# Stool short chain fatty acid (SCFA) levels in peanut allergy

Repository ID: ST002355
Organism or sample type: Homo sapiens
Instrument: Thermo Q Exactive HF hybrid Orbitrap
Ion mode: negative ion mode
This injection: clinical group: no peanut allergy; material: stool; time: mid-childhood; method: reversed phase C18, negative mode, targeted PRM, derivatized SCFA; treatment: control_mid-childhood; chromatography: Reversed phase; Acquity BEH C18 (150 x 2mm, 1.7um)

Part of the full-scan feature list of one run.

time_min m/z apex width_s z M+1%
6.14 150.998 8.4e3 37 - -
6.14 174.997 8.8e3 18 - -
6.14 237.897 6.8e3 34 - -
6.14 161.902 5.7e3 10 - -
6.15 179.892 6.1e3 13 - -
6.15 186.914 6.0e3 17 - -
6.15 154.898 5.9e3 18 - -
6.15 155.017 1.5e4 4 - -
6.15 411.855 5.5e3 16 - -
6.15 191.145 1.6e4 3 - -
6.15 309.148 9.5e3 3 - -
6.16 229.901 6.0e3 3 - -
6.17 321.114 1.0e4 3 - -
6.17 344.110 7.5e3 3 - -
6.17 369.167 6.9e3 2 - -
6.18 323.162 1.3e4 2 - -
6.18 241.102 8.5e3 3 - -
6.19 198.079 6.5e3 4 - -
6.19 353.959 1.8e4 3 - -
6.19 355.957 1.3e4 3 - -
6.19 353.857 8.2e3 8 - -
6.19 259.036 6.3e3 3 - -
6.19 161.002 6.2e3 27 - -
6.19 327.860 6.2e3 7 - -
6.20 332.933 6.6e3 38 - -
6.20 363.870 5.8e3 26 - -
6.20 325.056 5.7e3 3 - -
6.20 223.848 5.7e3 12 - -
6.20 238.083 6.4e3 2 - -
6.20 341.005 5.6e3 9 - -
6.21 320.064 8.9e3 3 - -
6.21 162.998 1.3e4 75 - -
6.21 177.865 7.8e3 62 - -
6.22 207.984 9.4e3 15 - -
6.22 187.894 6.0e3 18 - -
6.22 199.002 5.7e3 13 - -
6.22 235.991 2.6e4 8 - -
6.22 261.135 1.4e4 13 - -
6.23 175.968 5.6e3 8 - -
6.24 191.145 5.9e3 2 - -
6.24 296.891 6.9e3 21 - -
6.24 369.906 6.1e3 6 - -
6.25 196.941 6.9e3 7 - -
6.25 197.940 6.2e3 4 - -
6.25 231.009 5.6e3 15 - -
6.26 273.924 6.7e3 8 - -
6.26 248.919 5.6e3 3 - -
6.26 236.912 7.3e3 8 - -
6.26 235.860 2.5e4 4 - -
6.26 263.150 1.1e4 37 - -
6.26 291.110 1.0e4 4 - -
6.26 411.855 6.0e3 2 - -
6.27 169.049 5.7e3 6 - -
6.27 174.828 5.7e3 2 - -
6.28 235.863 1.9e4 3 - -
6.28 322.152 1.1e4 2 - -
6.29 179.892 6.4e3 5 - -
6.30 294.129 8.7e3 3 - -
6.30 288.937 6.6e3 31 - -
6.30 347.150 5.9e3 3 - -
6.30 264.063 7.1e3 2 - -
6.30 235.990 2.6e4 7 - -
6.30 296.089 1.8e4 3 - -
6.30 322.115 5.6e3 2 - -
6.31 344.110 2.8e4 3 - -
6.31 320.118 1.3e4 3 - -
6.31 347.137 1.1e4 3 - -
6.31 206.057 7.5e3 2 - -
6.31 350.075 6.5e3 2 - -
6.31 323.100 6.4e3 2 - -
6.32 168.991 5.9e3 12 - -
6.32 212.998 5.7e3 7 - -
6.32 250.084 7.0e3 1 - -
6.32 179.892 6.1e3 3 - -
6.33 279.110 2.3e4 3 - -
6.33 362.184 6.3e3 2 - -
6.34 250.047 1.3e4 3 - -
6.34 267.887 6.8e3 4 - -
6.34 216.937 9.1e3 68 - -
6.34 229.901 6.4e3 20 - -
6.34 184.897 5.5e3 5 - -
6.36 337.116 1.2e4 3 - -
6.37 240.903 6.0e3 18 - -
6.38 189.132 8.5e3 3 - -
6.38 315.834 9.2e3 33 - -
6.38 399.010 5.9e3 4 - -
6.39 235.861 2.6e4 8 - -
6.39 159.886 6.2e3 7 - -
6.39 174.997 1.0e4 10 - -
6.39 202.997 6.5e3 11 - -
6.39 318.875 6.4e3 41 - -
6.39 247.004 5.5e3 20 - -
6.40 247.138 9.9e3 2 - -
6.41 268.094 7.3e3 2 - -
6.41 160.982 6.1e3 10 - -
6.41 321.943 5.9e3 7 - -
6.41 170.985 8.3e3 40 - -
6.43 191.145 2.2e4 3 - -
6.43 221.024 7.1e3 36 - -
6.43 353.857 5.7e3 6 - -
6.43 235.990 2.3e4 7 - -
6.43 207.984 8.3e3 6 - -
6.44 360.046 5.7e3 2 - -
6.44 295.882 8.3e3 63 - -
6.44 219.045 7.1e3 26 - -
6.44 210.983 5.9e3 3 - -
6.44 236.912 5.6e3 16 - -
6.44 355.020 5.5e3 2 - -
6.45 203.013 9.2e3 44 - -
6.45 294.986 7.9e3 30 - -
6.45 236.759 6.3e3 7 - -
6.45 168.980 6.2e3 31 - -
6.45 195.927 5.7e3 3 - -
6.45 253.031 5.5e3 5 - -
6.46 371.121 8.2e3 3 - -
6.46 254.892 7.3e3 30 - -
6.47 325.116 1.2e4 3 - -
6.47 265.060 7.6e3 2 - -
6.47 246.936 5.7e3 2 - -
6.47 300.040 1.7e4 4 - -
6.47 220.073 1.5e4 3 - -
6.47 361.093 7.8e3 2 - -
6.47 302.037 7.4e3 3 - -
6.48 332.051 2.3e4 3 - -
6.48 362.952 2.3e4 3 - -
6.48 364.949 5.8e3 2 - -
6.48 231.009 6.5e3 8 - -
6.48 397.827 5.8e3 6 - -
6.48 319.888 5.6e3 8 - -
6.48 263.035 5.5e3 11 - -
6.49 175.968 6.1e3 12 - -
6.49 195.002 5.8e3 15 - -
6.49 242.875 5.7e3 19 - -
6.49 311.169 5.5e3 7 - -
6.50 186.914 5.7e3 10 - -
6.50 197.940 5.9e3 8 - -
6.51 303.110 1.1e4 2 - -
6.51 252.099 6.4e3 3 - -
6.52 154.898 5.8e3 8 - -
6.52 369.906 5.8e3 4 - -
6.52 287.089 7.2e3 14 - -
6.52 257.919 6.5e3 4 - -
6.52 196.941 6.4e3 14 - -
6.52 202.929 5.6e3 9 - -
6.53 344.110 1.4e4 3 - -
6.53 334.082 8.5e3 2 - -
6.53 206.057 7.4e3 2 - -
6.53 377.844 5.9e3 13 - -
6.53 191.931 5.7e3 4 - -
6.53 442.895 6.5e3 20 - -
6.53 266.990 6.4e3 14 - -
6.53 212.998 6.2e3 9 - -
6.54 298.105 2.8e4 3 - -
6.54 266.079 1.7e4 4 - -
6.54 174.998 1.1e4 9 - -
6.54 323.014 9.9e3 4 - -
6.54 174.914 9.5e3 29 - -
6.54 235.020 9.5e3 24 - -
6.54 341.005 8.8e3 32 - -
6.54 294.982 7.2e3 4 - -
6.54 355.020 6.5e3 5 - -
6.55 182.977 6.6e3 30 - -
6.55 191.019 6.8e3 38 - -
6.56 179.034 5.7e3 30 - -
6.56 235.862 2.6e4 11 - -
6.56 259.036 1.1e4 3 - -
6.56 211.003 6.3e3 29 - -
6.56 346.124 5.6e3 3 - -
6.57 409.137 1.6e4 3 - -
6.57 250.084 5.6e3 3 - -
6.57 273.924 5.7e3 11 - -
6.57 183.007 5.7e3 5 - -
6.58 186.982 5.5e3 10 - -
6.59 369.906 6.2e3 7 - -
6.59 231.009 6.1e3 4 - -
6.59 181.011 5.9e3 24 - -
6.59 301.079 8.5e3 3 - -
6.59 306.071 6.9e3 3 - -
6.59 242.014 6.4e3 47 - -
6.59 359.872 6.0e3 5 - -
6.60 334.975 7.4e3 2 - -
6.60 185.081 7.2e3 59 - -
6.60 410.813 6.1e3 24 - -
6.60 265.031 5.8e3 6 - -
6.60 274.060 9.7e3 3 - -
6.60 373.093 5.8e3 2 - -
6.60 319.888 5.6e3 8 - -
6.61 353.857 6.3e3 5 - -
6.61 209.079 6.8e3 6 - -
6.62 299.115 6.5e3 3 - -
6.63 280.094 1.9e4 3 - -
6.63 207.984 8.7e3 14 - -
6.63 333.938 7.1e3 11 - -
6.63 357.858 5.7e3 3 - -
6.64 161.002 6.8e3 13 - -
6.64 257.919 6.4e3 8 - -
6.64 289.906 2.0e4 3 - -
6.64 291.903 1.4e4 3 - -
6.64 301.932 7.6e3 2 - -
6.64 319.130 6.6e3 2 - -
